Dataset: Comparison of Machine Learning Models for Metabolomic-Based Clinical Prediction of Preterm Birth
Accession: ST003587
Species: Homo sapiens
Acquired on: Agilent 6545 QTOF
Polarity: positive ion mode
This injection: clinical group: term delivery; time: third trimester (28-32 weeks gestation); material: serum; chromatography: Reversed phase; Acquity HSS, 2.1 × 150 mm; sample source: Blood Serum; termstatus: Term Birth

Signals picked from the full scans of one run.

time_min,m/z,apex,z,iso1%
1.28,241.154,3.0e3,1,17
1.28,160.106,3.0e3,-,-
1.28,156.101,2.8e3,-,-
1.28,328.221,2.0e3,-,-
1.28,206.138,1.9e3,-,-
1.28,228.122,1.5e3,-,-
1.28,119.036,1.5e3,-,-
1.28,114.091,1.4e3,-,-
1.28,248.113,1.1e3,-,-
1.28,196.096,1.1e3,-,-
1.28,305.082,1.1e3,-,-
1.28,227.103,1.0e3,-,-
1.28,340.148,1.0e3,-,-
1.28,234.132,9.7e2,-,-
1.28,232.086,8.3e2,-,-
1.28,276.143,6.9e3,1,15
1.28,180.101,4.0e3,-,-
1.28,299.029,2.7e3,-,-
1.28,230.138,2.3e3,-,-
1.28,247.078,1.9e3,-,-
1.28,305.119,1.4e3,-,-
1.28,114.054,1.3e3,-,-
1.28,237.000,1.2e3,-,-
1.28,260.043,1.0e3,-,-
1.28,142.122,8.7e2,-,-
1.28,224.089,8.6e2,-,-
1.28,174.991,8.3e2,-,-
1.29,210.110,2.0e3,-,-
1.29,214.107,1.8e3,-,-
1.29,233.099,1.8e3,-,-
1.29,316.135,1.6e3,-,-
1.29,337.145,8.5e2,-,-
1.29,214.068,4.6e3,-,-
1.29,221.032,2.8e3,-,-
1.29,89.070,2.6e3,-,-
1.29,172.040,2.3e3,-,-
1.29,139.075,2.1e3,-,-
1.29,184.058,1.8e3,-,-
1.29,176.549,1.4e3,-,-
1.30,150.018,2.9e3,2,11
1.30,209.089,2.1e3,-,-
1.30,167.079,1.6e3,-,-
1.30,143.032,1.4e3,-,-
1.30,326.242,1.2e3,-,-
1.30,185.041,9.0e2,-,-
1.30,111.054,8.9e2,-,-
1.31,188.091,3.1e3,-,-
1.31,326.991,8.2e2,-,-
1.31,159.027,4.3e3,-,-
1.31,244.993,4.3e3,-,-
1.31,138.052,3.8e3,-,-
1.31,226.068,9.5e2,-,-
1.31,193.974,8.9e2,-,-
1.32,162.016,8.8e2,-,-
1.33,337.040,4.1e3,1,10
1.33,242.138,9.2e2,-,-
1.34,175.109,1.0e3,-,-
1.36,245.099,4.3e3,-,-
1.36,159.063,3.8e3,1,8
1.37,104.039,1.0e3,-,-
1.39,215.068,3.8e3,-,-
1.39,176.066,1.5e3,-,-
1.39,259.024,1.4e3,-,-
1.39,238.013,1.4e3,-,-
1.39,216.051,1.3e3,-,-
1.39,186.037,1.1e3,-,-
1.39,161.029,8.8e2,-,-
1.40,213.036,3.0e3,-,-
1.41,112.530,2.7e3,-,-
1.42,269.053,3.5e3,-,-
1.44,114.024,1.4e3,-,-
1.44,165.062,1.0e3,-,-
1.45,81.009,1.3e3,-,-
1.46,137.019,1.2e3,-,-
1.46,158.051,9.1e2,-,-
1.47,133.033,7.0e3,-,-
1.47,244.082,1.5e3,-,-
1.47,219.017,8.9e2,-,-
1.47,231.041,8.6e2,-,-
1.48,172.059,5.3e3,-,-
1.48,117.054,1.5e3,-,-
1.48,201.073,2.9e3,-,-
1.48,86.517,2.1e3,-,-
1.49,94.504,1.0e3,-,-
1.49,188.000,1.9e3,-,-
1.49,146.117,8.7e2,-,-
1.50,225.059,2.0e3,-,-
1.50,224.127,1.2e3,-,-
1.50,175.059,1.1e3,-,-
1.50,211.068,9.3e2,-,-
1.51,228.083,3.5e3,-,-
1.51,249.027,2.6e3,-,-
1.51,143.117,1.9e3,-,-
1.52,201.030,1.8e3,-,-
1.53,327.095,4.1e3,1,13
1.53,162.997,2.8e3,-,-
1.53,176.029,2.1e3,1,15
1.53,327.190,1.6e3,-,-
1.53,213.123,3.3e3,1,14
1.54,229.068,6.7e3,-,-
1.54,250.104,3.9e3,1,13
1.54,251.074,1.2e3,-,-
1.55,137.045,3.6e3,-,-
1.55,251.020,2.0e3,-,-
1.55,206.994,1.7e3,-,-
1.55,269.185,1.2e3,-,-
1.55,179.048,1.1e3,-,-
1.55,351.095,1.1e3,-,-
1.55,124.990,8.5e2,-,-
1.55,200.000,8.4e2,-,-
1.55,269.029,8.3e2,-,-
1.55,339.095,4.5e3,1,12
1.55,154.084,4.0e3,-,-
1.55,280.091,1.5e3,-,-
1.55,282.190,1.0e3,-,-
1.56,247.048,2.0e3,-,-
1.56,361.076,9.6e2,-,-
1.56,230.070,9.4e2,-,-
1.56,170.051,8.6e2,-,-
1.56,338.117,8.4e2,-,-
1.57,191.023,4.4e3,-,-
1.57,275.047,1.6e3,-,-
1.57,164.920,1.3e3,-,-
1.57,285.178,1.2e3,-,-
1.57,274.095,9.9e2,-,-
1.57,378.142,8.9e2,-,-
1.57,329.141,8.4e2,-,-
1.57,366.142,2.6e3,-,-
1.57,109.076,1.1e3,-,-
1.57,405.189,9.4e2,-,-
1.57,393.189,8.9e2,-,-
1.58,302.093,1.4e3,-,-
1.59,155.081,4.7e3,1,8
1.59,163.047,3.1e3,-,-
1.59,128.070,2.7e3,-,-
1.59,262.096,1.6e3,-,-
1.59,365.140,1.4e3,-,-
1.60,108.042,4.8e3,-,-
1.62,261.093,5.8e3,-,-
1.62,258.095,1.1e3,-,-
1.62,210.073,1.9e3,-,-
1.63,298.175,8.3e2,-,-
1.63,190.107,1.6e3,-,-
1.63,242.099,1.5e3,-,-
1.63,232.129,1.4e3,-,-
1.63,98.059,1.3e3,-,-
1.64,252.089,9.3e2,-,-
1.65,289.149,2.0e3,-,-
1.65,234.133,1.2e3,-,-
1.66,167.079,2.2e3,-,-
1.66,124.075,1.3e3,-,-
1.67,136.040,1.6e3,-,-
1.68,241.067,2.5e3,-,-
1.68,251.135,2.4e3,-,-
1.68,244.081,1.1e3,-,-
1.69,66.004,3.0e3,-,-
1.70,204.123,2.1e3,-,-
1.70,240.083,1.8e3,-,-
1.70,164.107,9.8e2,-,-
1.71,150.052,4.1e3,-,-
1.71,203.088,3.2e3,-,-
1.71,88.076,2.2e3,-,-
1.71,86.517,1.9e3,-,-
1.71,269.053,2.4e3,-,-
1.71,129.065,8.4e2,-,-
1.72,200.128,1.4e3,-,-
1.72,96.044,9.7e2,-,-
1.72,98.025,9.6e2,-,-
1.73,152.069,6.0e3,-,-
1.73,245.099,4.6e3,-,-
1.73,146.117,1.5e3,-,-
1.73,137.019,1.3e3,-,-
1.73,185.078,5.6e3,1,9
1.73,171.062,5.2e3,1,7
1.73,203.052,3.5e3,-,-
1.73,167.031,3.3e3,-,-
1.73,165.063,1.9e3,-,-
1.75,323.063,1.4e3,-,-
1.75,197.078,9.6e2,-,-
1.75,185.041,8.4e2,-,-
1.76,162.036,3.9e3,2,13
1.76,184.059,2.2e3,-,-
1.77,237.034,3.3e3,-,-
1.77,112.990,1.6e3,-,-
1.77,166.048,1.2e3,-,-
1.77,183.062,1.1e3,-,-
1.78,170.078,2.0e3,-,-
1.78,277.094,1.0e3,-,-
1.78,189.007,6.2e3,-,-
1.78,227.052,2.8e3,1,13
1.78,219.053,2.3e3,-,-
1.78,395.058,1.9e3,-,-
1.78,184.028,1.6e3,-,-
1.78,87.028,1.2e3,-,-
1.78,135.101,9.1e2,-,-
1.78,339.095,8.9e2,-,-
1.79,133.051,7.0e3,-,-
1.79,124.990,6.9e3,-,-
1.79,113.963,5.2e3,-,-
1.79,275.047,2.2e3,-,-
